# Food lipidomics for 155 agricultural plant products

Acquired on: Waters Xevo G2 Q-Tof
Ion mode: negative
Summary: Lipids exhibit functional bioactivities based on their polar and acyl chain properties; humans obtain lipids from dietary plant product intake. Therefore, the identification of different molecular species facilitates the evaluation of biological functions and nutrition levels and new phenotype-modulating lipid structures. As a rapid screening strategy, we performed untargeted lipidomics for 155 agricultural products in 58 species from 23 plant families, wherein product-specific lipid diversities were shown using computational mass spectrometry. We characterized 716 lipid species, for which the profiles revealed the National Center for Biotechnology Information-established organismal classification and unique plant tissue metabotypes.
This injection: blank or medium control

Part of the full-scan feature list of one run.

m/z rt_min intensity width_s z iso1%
344.186 11.30 1.7e2 2 - -
255.820 11.30 1.5e2 2 - -
199.805 11.31 2.2e2 1 - -
134.036 11.31 2.0e2 2 - -
231.932 11.31 1.9e2 4 - -
130.039 11.32 1.8e2 3 - -
161.886 11.33 1.4e2 2 - -
201.953 11.34 2.0e2 2 - -
322.714 11.34 4.4e2 4 - -
219.843 11.34 2.6e2 2 - -
221.843 11.34 3.7e2 3 - -
195.813 11.34 3.2e2 1 - -
324.710 11.35 2.5e2 4 - -
100.931 11.35 1.6e2 3 - -
125.034 11.35 1.6e2 2 - -
106.039 11.36 1.8e2 4 - -
162.841 11.37 1.8e2 1 - -
257.820 11.37 1.4e2 1 - -
146.874 11.37 1.6e2 1 - -
137.035 11.37 1.7e2 2 - -
120.057 11.37 1.4e2 3 - -
148.051 11.38 2.3e2 2 - -
142.880 11.38 2.1e2 2 - -
137.010 11.38 1.7e2 2 - -
119.947 11.38 1.6e2 1 - -
672.473 11.39 1.6e2 3 - -
113.035 11.39 1.4e2 1 - -
693.458 11.39 1.4e2 2 - -
112.042 11.39 1.8e2 2 - -
144.877 11.39 2.3e2 4 - -
181.938 11.39 2.2e2 1 - -
127.052 11.39 1.6e2 1 - -
182.836 11.40 1.8e2 3 - -
195.808 11.40 4.0e2 10 - -
100.934 11.40 2.8e2 3 - -
142.884 11.41 3.0e2 2 - -
123.057 11.42 2.0e2 3 - -
671.467 11.42 4.5e2 2 - -
137.036 11.42 1.5e2 1 - -
432.618 11.42 1.4e2 2 - -
133.042 11.43 2.6e2 1 - -
320.713 11.43 3.7e2 2 - -
162.837 11.44 1.6e2 2 - -
158.973 11.44 2.8e2 2 - -
148.052 11.44 1.6e2 3 - -
157.929 11.44 1.4e2 3 - -
299.196 11.45 3.2e2 1 - -
142.885 11.45 3.1e2 1 - -
110.039 11.45 1.6e2 4 - -
167.878 11.46 2.7e2 2 - -
136.050 11.46 1.4e2 3 - -
187.941 11.47 2.5e2 2 - -
695.458 11.47 2.2e2 3 - -
138.021 11.47 1.6e2 4 - -
324.706 11.47 2.4e2 4 - -
221.843 11.47 2.2e2 2 - -
219.842 11.48 3.4e2 5 - -
123.055 11.49 3.1e2 1 - -
146.879 11.50 1.7e2 1 - -
148.051 11.52 1.8e2 1 - -
221.835 11.52 1.5e2 2 - -
130.044 11.53 1.8e2 2 - -
693.442 11.53 1.8e2 3 - -
318.721 11.53 2.1e2 3 - -
136.056 11.53 2.0e2 1 - -
199.804 11.54 3.7e2 3 - -
106.038 11.54 2.0e2 3 - -
162.841 11.54 3.1e2 3 - -
669.441 11.54 2.4e2 2 - -
204.932 11.55 1.8e2 2 - -
146.876 11.56 2.9e2 1 - -
243.901 11.56 2.4e2 3 - -
181.935 11.56 1.7e2 2 - -
693.453 11.57 1.5e2 2 - -
182.856 11.57 1.6e2 2 - -
182.837 11.57 1.4e2 2 - -
100.935 11.57 2.1e2 2 - -
697.481 11.57 2.0e2 2 - -
134.036 11.59 3.3e2 3 - -
110.038 11.59 1.7e2 2 - -
221.841 11.59 3.0e2 3 - -
219.846 11.60 3.8e2 3 - -
127.050 11.60 2.4e2 2 - -
137.039 11.60 1.8e2 2 - -
197.803 11.60 2.9e2 3 - -
136.051 11.60 2.4e2 2 - -
695.459 11.60 1.7e2 4 - -
107.025 11.61 1.3e2 3 - -
257.822 11.61 2.1e2 1 - -
187.940 11.62 3.8e2 6 - -
255.822 11.62 2.2e2 1 - -
182.840 11.62 2.3e2 4 - -
318.715 11.63 1.7e2 2 - -
693.464 11.63 2.6e2 1 - -
231.932 11.63 3.6e2 2 - -
669.451 11.63 3.4e2 1 1 43
324.711 11.63 2.4e2 3 - -
324.705 11.64 1.5e2 4 - -
199.802 11.64 2.6e2 4 - -
125.039 11.64 1.9e2 3 - -
127.046 11.65 1.7e2 3 - -
671.458 11.65 2.8e2 2 - -
320.714 11.66 4.1e2 3 - -
148.050 11.66 1.6e2 3 - -
221.839 11.67 3.3e2 3 - -
137.033 11.68 1.4e2 2 - -
146.879 11.68 2.1e2 2 - -
158.890 11.68 1.4e2 2 - -
182.835 11.68 2.4e2 3 - -
245.895 11.68 2.3e2 1 - -
199.806 11.69 2.8e2 3 - -
100.931 11.70 2.9e2 3 - -
181.937 11.70 1.8e2 2 - -
119.944 11.70 1.6e2 3 - -
219.843 11.70 3.7e2 1 - -
320.719 11.70 3.7e2 1 - -
322.711 11.71 4.2e2 3 - -
255.821 11.72 3.3e2 2 - -
106.037 11.72 3.0e2 1 - -
318.715 11.72 1.6e2 2 - -
130.038 11.72 1.5e2 1 - -
257.814 11.72 3.6e2 3 - -
219.845 11.73 2.4e2 2 - -
130.041 11.73 2.4e2 3 - -
221.844 11.73 2.4e2 1 - -
696.460 11.74 1.7e2 2 - -
107.022 11.74 2.3e2 2 - -
195.810 11.75 3.8e2 7 - -
180.859 11.75 1.3e2 4 - -
734.454 11.75 1.4e2 1 - -
324.714 11.75 3.2e2 2 - -
124.052 11.75 2.6e2 3 - -
485.285 11.75 2.1e2 2 - -
669.447 11.76 2.1e2 5 - -
187.941 11.76 1.4e2 2 - -
106.040 11.76 3.5e2 2 - -
204.927 11.76 2.4e2 2 - -
181.934 11.76 2.2e2 2 - -
119.946 11.77 3.7e2 1 - -
158.974 11.77 3.6e2 2 - -
142.876 11.78 3.3e2 4 - -
191.859 11.78 2.7e2 2 - -
324.708 11.78 3.6e2 1 - -
318.709 11.78 3.3e2 1 - -
288.752 11.78 1.5e2 2 - -
199.806 11.78 2.9e2 3 - -
120.057 11.78 1.9e2 3 - -
182.840 11.78 1.7e2 3 - -
160.891 11.79 3.0e2 1 - -
693.450 11.79 3.0e2 2 - -
243.899 11.79 4.2e2 2 - -
671.466 11.80 2.5e2 2 - -
669.448 11.81 1.9e2 2 - -
137.026 11.81 1.5e2 4 - -
221.844 11.81 2.6e2 2 - -
123.055 11.82 3.0e2 3 - -
125.036 11.83 2.9e2 2 - -
324.714 11.83 2.8e2 2 - -
136.050 11.83 1.8e2 1 - -
300.198 11.83 1.7e2 2 - -
148.049 11.83 1.6e2 2 - -
119.942 11.83 3.4e2 1 - -
255.820 11.83 2.7e2 3 - -
231.933 11.83 1.7e2 3 - -
138.019 11.83 1.6e2 2 - -
123.058 11.83 1.9e2 2 - -
430.630 11.84 1.5e2 1 - -
288.895 11.84 1.3e2 3 - -
130.988 11.85 2.1e2 1 - -
121.041 11.86 2.4e2 1 - -
139.006 11.87 2.9e2 2 - -
106.040 11.87 2.7e2 2 - -
197.806 11.87 4.4e2 7 - -
148.051 11.87 1.8e2 2 - -
430.631 11.88 2.8e2 1 - -
182.837 11.88 2.4e2 2 - -
125.036 11.89 1.8e2 2 - -
243.902 11.89 3.4e2 2 - -
187.941 11.89 2.8e2 3 - -
137.032 11.89 1.4e2 2 - -
322.712 11.90 4.1e2 8 - -
669.448 11.90 2.8e2 3 - -
158.977 11.90 2.8e2 3 - -
124.054 11.90 1.7e2 2 - -
221.841 11.90 1.8e2 4 - -
158.972 11.91 3.2e2 3 - -
127.052 11.91 2.0e2 4 - -
160.842 11.91 1.4e2 4 - -
255.819 11.92 2.2e2 2 - -
148.047 11.93 2.9e2 2 - -
125.031 11.93 2.5e2 2 - -
133.040 11.93 1.4e2 2 - -
137.008 11.93 1.8e2 3 - -
138.014 11.93 1.7e2 3 - -
100.933 11.95 2.9e2 8 - -
195.810 11.95 4.5e2 4 - -
257.820 11.95 3.0e2 4 - -
107.022 11.95 2.0e2 2 - -
201.954 11.96 1.8e2 2 - -
148.052 11.96 2.1e2 2 - -
134.038 11.96 1.7e2 2 - -
144.880 11.97 3.7e2 2 - -
671.469 11.97 3.3e2 4 - -
695.459 11.97 2.5e2 3 - -
187.942 11.97 2.6e2 1 - -
492.111 11.98 1.4e2 2 - -
243.896 11.98 4.1e2 1 - -
123.050 11.98 1.4e2 2 - -
693.438 11.99 2.4e2 2 - -
134.032 11.99 2.0e2 2 - -
669.447 11.99 1.9e2 1 - -
150.061 12.00 1.6e2 2 - -
231.935 12.00 1.5e2 2 - -
133.037 12.00 1.6e2 1 - -
123.050 12.00 1.4e2 2 - -
299.201 12.01 3.9e2 1 - -
107.026 12.01 2.6e2 1 - -
695.465 12.01 3.3e2 3 - -
162.891 12.01 2.0e2 3 - -
136.052 12.02 1.5e2 3 - -
221.846 12.02 1.8e2 1 - -
212.849 12.02 1.7e2 2 - -
221.841 12.04 2.1e2 3 - -
138.015 12.04 1.4e2 2 - -
257.814 12.04 2.2e2 4 - -
322.710 12.04 3.1e2 3 - -
669.448 12.04 2.6e2 2 - -
201.955 12.04 1.5e2 3 - -
110.037 12.05 2.4e2 4 - -
123.056 12.05 2.3e2 2 - -
182.834 12.06 2.2e2 2 - -
324.712 12.06 1.8e2 2 - -
344.185 12.06 1.4e2 3 - -
245.891 12.07 1.7e2 2 - -
134.036 12.08 3.1e2 1 - -
485.282 12.08 2.0e2 1 - -
150.066 12.09 2.4e2 2 - -
138.020 12.09 1.4e2 2 - -
695.455 12.09 2.7e2 1 - -
320.715 12.09 3.1e2 2 - -
106.039 12.09 2.8e2 2 - -
672.465 12.10 2.1e2 4 - -
221.845 12.10 3.2e2 2 - -
139.006 12.10 3.0e2 2 - -
144.877 12.11 4.3e2 1 - -
187.940 12.11 2.1e2 3 - -
693.435 12.11 1.8e2 2 - -
324.707 12.11 1.7e2 3 - -
119.945 12.11 2.0e2 5 - -
107.024 12.11 1.8e2 2 - -
148.055 12.11 2.0e2 1 - -
133.037 12.12 2.3e2 2 - -
100.934 12.12 3.4e2 6 - -
255.818 12.12 2.5e2 3 - -
157.049 12.12 1.3e2 2 - -
671.478 12.13 3.5e2 2 - -
182.837 12.13 3.1e2 5 - -
134.035 12.13 1.8e2 3 - -
243.895 12.14 1.9e2 7 - -
121.039 12.14 2.6e2 3 - -
219.845 12.15 3.9e2 2 - -
187.941 12.15 2.0e2 2 - -
142.879 12.16 4.0e2 5 - -
231.931 12.16 2.2e2 2 - -
695.464 12.16 1.8e2 2 - -
669.465 12.16 3.2e2 2 - -
693.443 12.16 3.1e2 2 - -
201.949 12.16 1.5e2 1 - -
123.055 12.17 2.3e2 2 - -
100.929 12.17 3.4e2 1 - -
324.712 12.17 2.2e2 2 - -
199.802 12.18 2.7e2 3 - -
669.442 12.18 2.9e2 3 - -
107.026 12.18 2.6e2 1 - -
221.840 12.18 2.0e2 2 - -
181.935 12.18 1.5e2 1 - -
106.039 12.19 3.1e2 4 - -
695.456 12.19 2.8e2 2 - -
257.816 12.19 2.4e2 3 - -
137.033 12.19 1.8e2 4 - -
123.049 12.20 1.5e2 2 - -
142.884 12.21 2.0e2 1 - -
672.468 12.21 1.6e2 3 - -
137.008 12.21 1.3e2 6 - -
485.284 12.21 2.1e2 2 - -
257.819 12.21 1.9e2 2 - -
693.459 12.21 1.8e2 1 - -
127.052 12.22 3.0e2 1 - -
671.455 12.23 2.7e2 3 - -
120.058 12.23 2.2e2 1 - -
187.940 12.23 1.5e2 1 - -
124.049 12.23 1.5e2 2 - -
181.938 12.23 1.5e2 2 - -
135.052 12.23 1.9e2 1 - -
231.931 12.24 2.5e2 2 - -
299.198 12.24 4.1e2 4 - -
494.102 12.24 2.4e2 2 - -
123.052 12.24 2.1e2 2 - -
199.804 12.25 3.5e2 3 - -
318.717 12.25 1.9e2 6 - -
106.039 12.25 3.1e2 2 - -
256.876 12.25 1.6e2 3 - -
219.843 12.26 4.0e2 2 - -
320.716 12.26 3.1e2 2 - -
139.006 12.26 2.8e2 1 - -
124.047 12.26 1.6e2 3 - -
119.948 12.27 3.0e2 2 - -
123.056 12.27 2.0e2 5 - -
322.712 12.27 4.4e2 6 - -
671.469 12.27 2.0e2 1 - -
697.483 12.27 1.4e2 2 - -
160.892 12.28 1.4e2 3 - -
485.284 12.28 2.8e2 3 - -
672.465 12.30 2.9e2 2 - -
695.453 12.30 2.6e2 5 - -
201.957 12.30 1.7e2 3 - -
231.935 12.31 1.9e2 2 - -
134.036 12.32 2.6e2 2 - -
150.065 12.32 1.4e2 2 - -
671.457 12.32 2.7e2 3 - -
136.052 12.33 2.2e2 1 - -
107.024 12.33 2.1e2 3 - -
169.872 12.33 2.0e2 2 - -
100.933 12.33 2.6e2 6 - -
324.707 12.34 2.0e2 2 - -
195.807 12.34 3.9e2 1 - -
219.848 12.34 2.0e2 2 - -
158.975 12.35 3.6e2 1 - -
221.842 12.35 3.4e2 5 - -
255.818 12.35 3.3e2 2 - -
322.703 12.35 3.2e2 2 - -
182.836 12.35 2.8e2 3 - -
494.107 12.35 2.1e2 2 - -
199.808 12.35 2.5e2 2 - -
119.949 12.35 1.8e2 2 - -
130.989 12.35 1.5e2 5 - -
122.033 12.36 2.1e2 2 - -
130.041 12.36 1.9e2 4 - -
137.039 12.36 1.8e2 2 - -
123.053 12.37 1.9e2 3 - -
187.937 12.37 1.4e2 7 - -
672.470 12.37 2.1e2 2 - -
231.940 12.37 2.1e2 2 - -
430.619 12.37 2.0e2 2 - -
139.051 12.38 3.9e2 2 - -
243.899 12.38 2.7e2 1 - -
158.971 12.38 2.3e2 2 - -
261.894 12.38 1.6e2 2 - -
124.052 12.38 1.4e2 2 - -
106.039 12.39 1.4e2 1 - -
119.942 12.40 3.4e2 1 - -
124.049 12.40 2.6e2 1 - -
110.037 12.40 3.1e2 1 - -
123.056 12.40 3.7e2 1 - -
139.004 12.40 2.5e2 1 - -
148.054 12.40 2.3e2 3 - -
137.029 12.41 1.4e2 3 - -
320.713 12.41 4.2e2 3 - -
219.846 12.41 4.1e2 1 - -
221.844 12.41 2.2e2 2 - -
324.712 12.41 1.9e2 2 - -
669.448 12.42 3.8e2 1 - -
671.465 12.42 2.8e2 4 - -
672.451 12.42 2.1e2 1 - -
127.051 12.42 1.4e2 2 - -
125.033 12.42 1.3e2 2 - -
107.024 12.42 2.7e2 3 - -
199.804 12.42 2.6e2 2 - -
138.018 12.42 2.2e2 2 - -
181.935 12.44 1.5e2 2 - -
195.807 12.45 2.9e2 2 - -
243.900 12.45 2.5e2 2 - -
160.891 12.45 1.4e2 6 - -
119.947 12.45 1.7e2 3 - -
669.442 12.46 3.1e2 2 - -
136.051 12.46 1.8e2 3 - -
324.717 12.47 1.3e2 1 - -
134.037 12.47 2.2e2 1 - -
123.055 12.47 1.9e2 5 - -
299.196 12.47 4.3e2 2 - -
199.803 12.47 3.2e2 3 - -
219.844 12.47 3.0e2 2 - -
182.859 12.47 2.2e2 3 - -
231.933 12.48 1.8e2 1 - -
130.041 12.48 1.7e2 3 - -
187.942 12.49 3.6e2 2 - -
148.054 12.49 1.3e2 3 - -
124.053 12.50 3.1e2 2 - -
127.049 12.50 1.7e2 3 - -
142.880 12.50 3.5e2 1 - -
299.202 12.51 4.1e2 3 - -
139.049 12.51 2.1e2 1 - -
187.939 12.51 2.0e2 3 - -
197.810 12.52 3.8e2 2 - -
195.810 12.52 4.1e2 7 - -
130.041 12.52 2.8e2 3 - -
142.883 12.52 3.0e2 2 - -
158.890 12.52 2.0e2 3 - -
693.439 12.53 3.4e2 1 - -
255.818 12.53 1.8e2 3 - -
